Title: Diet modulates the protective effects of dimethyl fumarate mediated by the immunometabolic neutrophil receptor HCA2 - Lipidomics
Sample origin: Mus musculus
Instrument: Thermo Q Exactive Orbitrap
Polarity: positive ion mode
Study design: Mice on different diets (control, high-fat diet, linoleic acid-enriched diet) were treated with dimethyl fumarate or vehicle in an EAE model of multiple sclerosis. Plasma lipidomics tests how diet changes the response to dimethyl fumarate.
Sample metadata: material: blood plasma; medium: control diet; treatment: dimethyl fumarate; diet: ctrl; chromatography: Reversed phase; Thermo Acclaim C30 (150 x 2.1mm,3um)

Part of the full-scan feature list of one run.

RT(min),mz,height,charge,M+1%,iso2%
10.50,843.583,9.1e6,1,45,-
10.50,1504.167,7.7e6,1,79,-
10.50,828.610,6.1e6,-,-,-
10.50,1579.652,4.7e6,-,-,-
10.50,1610.132,4.2e6,-,-,-
10.50,1199.864,4.0e6,2,85,-
10.50,2326.724,3.5e6,1,143,-
10.50,2376.738,3.3e6,-,-,-
10.50,1528.162,2.9e6,1,111,-
10.50,1996.948,2.5e6,-,-,-
10.50,1585.129,2.2e6,-,-,-
10.50,1566.140,2.2e6,-,-,-
10.50,1554.170,1.9e6,-,-,-
10.50,2349.721,1.3e6,1,163,-
10.56,1586.134,8.9e6,1,90,42
10.56,1533.161,7.1e6,-,-,-
10.56,658.540,5.7e6,-,-,-
10.56,2340.734,5.6e6,-,-,-
10.56,1960.443,4.8e6,-,-,-
10.56,2328.233,3.8e6,2,146,-
10.56,1949.453,3.4e6,-,-,-
10.56,760.413,1.4e6,-,-,-
10.61,2315.729,8.2e6,-,-,-
10.61,1924.442,8.1e6,-,-,-
10.61,1151.363,6.5e6,2,115,-
10.61,822.598,5.6e6,-,-,-
10.61,2340.231,5.5e6,1,66,-
10.61,1956.428,3.5e6,-,-,-
10.61,2370.720,1.6e6,-,-,-
10.67,850.553,5.4e6,-,-,-
10.67,1558.180,5.0e6,1,76,-
10.67,1175.364,3.9e6,2,102,-
10.67,1555.156,3.5e6,2,231,-
10.67,1934.937,3.5e6,2,234,-
10.67,1577.140,3.3e6,-,-,-
10.67,1611.134,3.1e6,-,-,-
10.67,824.615,2.9e6,-,-,-
10.67,772.077,2.8e6,-,-,-
10.67,855.631,1.9e6,-,-,-
10.73,2352.735,5.9e6,-,-,-
10.73,1581.166,5.8e6,-,-,-
10.73,1480.887,5.4e6,1,95,-
10.73,2377.745,4.5e6,-,-,-
10.73,1562.138,2.4e6,-,-,-
10.79,2416.264,1.0e7,-,-,-
10.79,2415.768,8.5e6,1,80,-
10.79,2402.755,8.3e6,1,84,-
10.79,2022.968,7.6e6,1,106,108
10.79,1617.670,5.2e6,-,-,-
10.79,2404.266,4.7e6,-,-,-
10.79,819.583,3.9e6,1,61,85
10.79,2010.467,3.9e6,-,-,-
10.79,1605.168,3.5e6,-,-,-
10.79,2401.756,2.6e6,-,-,-
10.85,2428.770,1.1e7,-,-,-
10.85,2441.273,1.1e7,1,86,53
10.85,2025.485,1.0e7,1,94,33
10.85,757.624,8.7e6,1,46,-
10.85,2451.768,8.4e6,-,-,-
10.85,2440.769,7.9e6,1,137,84
10.85,2022.464,6.5e6,1,130,-
10.85,1602.145,6.3e6,1,119,-
10.85,1636.152,6.1e6,-,-,-
10.85,1612.151,5.7e6,1,96,56
10.85,2431.284,5.4e6,2,201,-
10.85,2455.782,4.4e6,-,-,-
10.85,1622.648,4.3e6,1,81,-
10.85,815.614,3.4e6,-,-,-
10.85,1635.150,3.3e6,-,-,-
10.85,2010.965,3.1e6,-,-,-
10.85,1630.175,2.1e6,2,187,-
10.85,1660.156,1.7e6,-,-,-
10.85,2439.765,1.7e6,-,-,-
10.85,2446.751,1.5e6,-,-,-
10.91,2454.280,1.1e7,-,-,-
10.91,1643.681,1.1e7,2,295,-
10.91,2046.975,6.8e6,2,184,-
10.91,1226.386,5.9e6,2,113,-
10.91,2049.984,5.4e6,-,-,-
10.91,2034.968,2.6e6,2,154,-
10.91,2460.755,1.4e6,-,-,-
10.97,858.599,9.4e6,1,45,-
10.97,900.567,6.2e6,-,-,-
10.97,862.630,4.7e6,-,-,-
10.97,1677.172,4.3e6,-,-,-
10.97,1668.187,4.2e6,1,126,-
10.97,1239.390,3.1e6,-,-,-
10.97,797.623,2.8e6,-,-,-
10.97,1225.377,2.4e6,-,-,-
10.97,2464.757,1.7e6,-,-,-
11.03,2404.769,1.1e7,1,107,73
11.03,2405.276,1.1e7,1,77,-
11.03,2012.479,7.5e6,2,123,-
11.03,1606.681,7.0e6,2,134,-
11.03,848.617,6.7e6,-,-,-
11.03,1999.473,6.3e6,2,177,-
11.03,629.550,5.7e6,-,-,-
11.03,718.537,4.7e6,-,-,-
11.03,2391.757,3.7e6,1,204,-
11.08,1599.654,9.8e6,1,66,-
